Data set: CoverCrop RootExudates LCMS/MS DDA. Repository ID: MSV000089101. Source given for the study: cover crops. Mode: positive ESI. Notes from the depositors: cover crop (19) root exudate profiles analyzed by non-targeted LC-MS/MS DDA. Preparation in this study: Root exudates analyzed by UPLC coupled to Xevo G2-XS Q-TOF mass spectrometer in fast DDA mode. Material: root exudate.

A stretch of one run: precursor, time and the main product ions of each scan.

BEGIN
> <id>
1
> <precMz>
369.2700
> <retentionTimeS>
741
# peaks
107.0467 44;
123.0497 41;
123.1216 27;
136.0515 47;
136.0882 27;
137.0636 100;
150.0580 27;
151.1405 25;
166.0955 30;
193.0967 44;
196.0537 28;
225.0724 25;
239.0945 28;
239.1296 33;
255.1488 31;
258.2031 25;
273.1614 26;
288.8398 25
END

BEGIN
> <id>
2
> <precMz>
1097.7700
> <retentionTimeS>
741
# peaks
645.8965 9;
750.4368 9;
758.5201 10;
822.6168 11;
1053.0159 7;
1097.7700 100
END

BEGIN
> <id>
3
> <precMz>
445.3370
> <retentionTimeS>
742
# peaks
139.1216 27;
151.0910 28;
170.8686 24;
171.0033 26;
176.1037 24;
200.1583 24;
276.0977 45;
293.1019 24;
350.9825 32;
353.1110 24;
405.3013 45;
445.3326 100
END

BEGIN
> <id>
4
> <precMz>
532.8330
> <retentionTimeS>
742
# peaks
117.0950 64;
206.9909 91;
245.1205 85;
301.0752 58;
329.1688 100;
363.1911 58;
397.2122 67;
424.2175 100;
434.1140 55;
455.7454 55;
487.2444 85;
493.3250 55;
495.7122 100;
503.1767 82
END

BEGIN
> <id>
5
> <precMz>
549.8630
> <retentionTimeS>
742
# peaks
71.0858 51;
89.0658 55;
144.0707 45;
157.1207 100;
178.1223 38;
207.0086 43;
231.0603 45;
259.2046 43;
293.9409 38;
387.1238 49;
429.2937 74;
431.3616 38;
471.2114 38;
487.3748 38;
506.2572 66;
509.2128 51;
521.3873 60;
540.3492 40
END

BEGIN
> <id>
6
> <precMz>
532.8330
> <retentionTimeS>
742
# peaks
97.0685 58;
129.1492 100;
173.0615 58;
179.1413 45;
195.1328 70;
221.0340 73;
246.1838 60;
259.0844 73;
273.1494 73;
277.0504 53;
301.0773 50;
342.1616 58;
343.8013 53;
348.2695 53;
389.3097 55;
405.3537 63;
432.9502 50;
490.3456 58
END

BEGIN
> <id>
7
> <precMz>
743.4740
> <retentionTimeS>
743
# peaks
109.0762 56;
167.1312 36;
180.1062 36;
239.8667 44;
262.2215 47;
263.0865 36;
347.2170 36;
404.4569 100;
433.3100 40;
450.8882 38;
558.3520 42;
558.3739 67;
612.4262 42;
617.4041 98;
627.8863 42;
631.2717 65;
679.5233 38;
716.4554 40
END

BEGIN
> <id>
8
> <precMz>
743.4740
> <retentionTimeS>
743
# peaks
285.1158 5;
297.0452 4;
317.1910 3;
484.3548 4;
531.2399 5;
559.3666 3;
584.1541 3;
589.7487 4;
591.4061 4;
612.4150 4;
635.9238 4;
663.4658 4;
663.4954 5;
700.9833 4;
701.9727 3;
709.4169 4;
715.4543 4;
743.4805 100
END

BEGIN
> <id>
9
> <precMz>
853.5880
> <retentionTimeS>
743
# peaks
113.1038 2;
175.1330 2;
281.1052 2;
307.2774 2;
401.2308 2;
509.2953 2;
542.1046 10;
646.1663 2;
674.2960 2;
737.4370 4;
738.4161 3;
767.9276 3;
789.4470 2;
796.3719 2;
807.2143 3;
809.4105 2;
837.5944 4;
853.5887 100
END

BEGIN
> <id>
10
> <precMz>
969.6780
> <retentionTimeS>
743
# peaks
531.2399 9;
555.9120 4;
581.3725 4;
693.3332 3;
826.4536 3;
863.8449 3;
865.1521 4;
907.8380 4;
913.4176 6;
938.3370 6;
939.2939 3;
969.6724 100
END

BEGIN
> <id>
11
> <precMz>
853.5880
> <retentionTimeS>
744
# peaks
107.9739 7;
295.1835 2;
339.9488 2;
395.1543 2;
404.3191 3;
606.7587 3;
669.9223 2;
670.3875 2;
695.3912 2;
699.2504 2;
740.4514 3;
769.3543 2;
774.4146 3;
786.4689 3;
844.3875 2;
853.5901 100
END

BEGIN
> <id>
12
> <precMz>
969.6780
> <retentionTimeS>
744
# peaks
140.0673 2;
255.2226 2;
457.2828 2;
519.6932 2;
590.7695 2;
606.1527 2;
726.9570 2;
753.3901 2;
969.6697 100
END

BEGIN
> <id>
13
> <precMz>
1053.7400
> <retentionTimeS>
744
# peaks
395.8113 6;
407.8589 2;
599.2181 2;
620.8934 2;
773.1911 2;
842.9116 3;
909.3496 1;
930.8117 2;
939.4044 1;
993.9908 1;
1053.7250 100
END

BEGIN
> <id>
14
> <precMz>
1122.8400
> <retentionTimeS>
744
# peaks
101.0622 79;
173.1177 24;
175.1301 24;
217.1387 57;
217.1479 22;
275.1860 100;
291.2162 22;
334.2425 78;
356.2385 23;
405.2078 21;
423.7794 41;
466.8253 39;
485.9115 42;
699.4055 21;
738.7195 23;
890.5208 22;
954.7752 31;
1103.4362 24
END

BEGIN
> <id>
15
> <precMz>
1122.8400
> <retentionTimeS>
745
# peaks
101.0592 100;
133.0839 46;
159.0988 35;
175.1366 35;
217.1364 73;
250.1834 63;
312.0157 38;
333.2187 65;
503.3976 38;
508.3596 42;
612.4158 83;
651.0712 35;
699.3964 40;
880.9984 48;
1105.5260 44
END

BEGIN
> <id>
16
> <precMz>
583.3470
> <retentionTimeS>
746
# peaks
101.0593 26;
102.0575 22;
109.0679 37;
133.0920 26;
158.9658 29;
174.0163 36;
175.1392 100;
177.1088 24;
241.1851 29;
249.2236 27;
280.2361 28;
341.2125 28;
347.2646 24;
369.1211 27;
496.3351 24;
515.2507 24;
555.3345 26;
555.3517 33
END

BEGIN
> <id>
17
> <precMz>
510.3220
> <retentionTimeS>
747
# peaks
79.0552 73;
81.0713 78;
210.1836 100;
227.1182 57;
227.1295 78;
282.2572 54;
367.2922 70;
368.2070 54;
385.1767 62;
387.2809 62;
429.2272 76;
451.3777 51;
465.3082 49;
469.3309 59;
470.0828 89
END

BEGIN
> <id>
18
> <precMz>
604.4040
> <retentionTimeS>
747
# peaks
80.9491 77;
216.0663 57;
232.9850 43;
285.1999 38;
374.9483 38;
379.1821 40;
451.2475 40;
522.9379 60;
543.0126 100;
575.8695 38;
583.8818 55;
587.2248 60;
592.9892 43
END

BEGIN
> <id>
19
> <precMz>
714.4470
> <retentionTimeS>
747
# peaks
175.1245 51;
182.1609 53;
233.1766 55;
308.2185 57;
337.1464 100;
367.2625 55;
377.0199 60;
396.0462 57;
508.1411 100;
537.1016 47;
597.6613 60;
628.8878 51;
651.4191 62;
659.4020 49;
667.5432 51;
671.9545 70;
680.4153 62;
685.9677 68
END

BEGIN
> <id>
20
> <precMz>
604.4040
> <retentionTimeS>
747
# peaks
253.1572 36;
259.9182 34;
266.8753 50;
275.1138 32;
353.1265 32;
365.1792 36;
377.3333 55;
383.3683 100;
437.2202 34;
449.8288 38;
458.3551 36;
517.3936 36;
523.8820 48;
564.1245 63;
576.3647 36
END

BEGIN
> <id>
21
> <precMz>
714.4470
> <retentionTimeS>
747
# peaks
175.1342 52;
206.9105 34;
316.2303 53;
359.3273 98;
363.2195 34;
406.8016 49;
430.0392 55;
512.4047 47;
573.4533 100;
618.5287 36;
626.4172 34;
633.0098 77;
668.5145 38;
671.4546 40;
685.9769 87;
686.9755 60;
706.9913 51
END

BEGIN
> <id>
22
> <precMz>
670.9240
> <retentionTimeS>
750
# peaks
147.0049 6;
193.1426 5;
225.1635 5;
233.1747 5;
247.0541 5;
331.1403 5;
349.1217 4;
375.1873 6;
425.3152 5;
445.0166 5;
459.2644 6;
517.3434 5;
573.5120 5;
625.1620 5;
628.4077 5;
630.3576 6;
663.3613 6;
670.9264 100
END

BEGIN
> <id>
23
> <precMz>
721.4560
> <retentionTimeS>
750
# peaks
147.1200 7;
304.8874 8;
305.0158 6;
389.1167 7;
404.0218 9;
431.2440 8;
437.0804 6;
513.5262 6;
524.4789 7;
555.2802 7;
580.5460 19;
593.2776 8;
596.9083 10;
620.2095 7;
635.2170 8;
651.8962 9;
684.7800 6;
721.4667 100
END

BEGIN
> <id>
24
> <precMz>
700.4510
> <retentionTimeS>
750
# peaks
142.9363 3;
227.1328 5;
267.1368 4;
277.0958 5;
299.0641 5;
362.1124 5;
405.2037 5;
427.2329 3;
430.7898 3;
469.2049 7;
517.2340 5;
558.3622 9;
568.4360 4;
582.3625 3;
607.4451 17;
660.9731 7;
665.3156 3;
700.4546 100
END

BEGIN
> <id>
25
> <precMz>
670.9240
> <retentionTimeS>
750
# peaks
59.0470 31;
117.0916 95;
161.0178 39;
175.1360 32;
237.1270 32;
301.2993 65;
404.2020 86;
454.8367 61;
460.3113 42;
464.9718 31;
465.3563 45;
486.3381 42;
503.2718 32;
518.2367 31;
529.1530 100;
597.3004 32;
622.8910 37;
634.4366 52
END

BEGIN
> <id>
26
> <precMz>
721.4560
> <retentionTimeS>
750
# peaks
100.1152 49;
175.1138 47;
214.1549 40;
256.2643 40;
281.8364 43;
330.1164 36;
427.4161 34;
446.9913 34;
454.8871 34;
480.2912 49;
491.2776 74;
640.9484 34;
649.4023 47;
681.4290 100;
687.4642 75;
694.4705 42
END

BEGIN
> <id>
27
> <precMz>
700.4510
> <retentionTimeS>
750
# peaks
81.0758 3;
115.0782 3;
139.1073 3;
163.1010 3;
185.1136 3;
200.1174 3;
212.1714 3;
244.9418 3;
291.2054 3;
422.3334 4;
469.1756 3;
470.9899 3;
493.0785 3;
525.8320 3;
536.3665 3;
612.9136 4;
664.4342 3;
700.4613 100
END

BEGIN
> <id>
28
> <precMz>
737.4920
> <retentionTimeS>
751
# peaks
123.0450 10;
311.2794 7;
318.1727 11;
376.3213 9;
645.4543 8;
667.9532 8;
669.1427 7;
692.4609 8;
702.9365 13;
737.4885 100
END

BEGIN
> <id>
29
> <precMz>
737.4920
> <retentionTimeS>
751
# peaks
136.0509 4;
225.2321 2;
255.1248 3;
256.1563 2;
305.1534 3;
336.3336 3;
413.0128 2;
441.0405 2;
553.0687 3;
596.5523 3;
678.3396 4;
709.7919 3;
719.5675 3;
735.2503 3;
737.5009 100
END

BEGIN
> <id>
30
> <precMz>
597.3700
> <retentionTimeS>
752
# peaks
99.0927 14;
129.0592 16;
235.0828 18;
305.0986 17;
320.2274 18;
322.2443 18;
347.2382 40;
355.2998 17;
382.1578 22;
407.0525 15;
484.8567 15;
509.1400 19;
550.0999 19;
551.3718 16;
557.3218 20;
574.8795 22;
580.3810 15;
597.3671 100
END
